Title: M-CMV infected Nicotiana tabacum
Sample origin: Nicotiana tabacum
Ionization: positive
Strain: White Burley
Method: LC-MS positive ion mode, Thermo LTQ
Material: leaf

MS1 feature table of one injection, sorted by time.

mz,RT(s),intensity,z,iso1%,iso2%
154.7,1,6.3e5,-,-,-
136.9,1,3.3e5,-,-,-
151.0,1,2.0e5,-,-,-
182.8,1,1.9e5,-,-,-
165.0,1,1.2e5,-,-,-
282.7,1,8.6e4,-,-,-
180.1,32,2.6e5,-,-,-
166.2,32,8.7e5,-,-,-
120.9,32,6.4e5,-,-,-
148.8,32,5.3e5,-,-,-
250.7,32,2.4e5,1,22,-
133.0,32,2.0e5,-,-,-
459.0,32,7.5e4,-,-,-
105.0,33,6.5e5,-,-,-
248.8,33,1.8e5,-,-,-
167.9,33,1.4e5,-,-,-
138.1,33,7.3e5,-,-,-
184.0,33,2.3e5,-,-,-
156.1,33,1.5e5,-,-,-
194.7,34,6.6e5,1,7,4
178.9,34,2.8e5,-,-,-
262.7,34,1.7e5,-,-,-
120.2,34,7.9e4,-,-,-
278.4,34,7.6e4,-,-,-
249.8,34,7.2e4,-,-,-
176.9,34,7.1e4,-,-,-
122.9,34,6.4e6,1,14,14
166.8,34,5.0e6,-,-,-
138.8,34,4.0e6,1,2,2
150.9,34,3.2e6,1,20,-
146.1,34,1.7e6,1,12,-
136.8,34,1.7e6,-,-,-
152.9,34,1.0e6,-,-,-
218.8,34,9.0e5,-,-,-
164.8,34,8.7e5,-,-,-
234.7,34,8.1e5,1,17,18
89.1,34,4.1e5,-,-,-
119.0,34,3.4e5,-,-,-
156.8,34,3.3e5,-,-,-
220.9,34,3.1e5,1,23,15
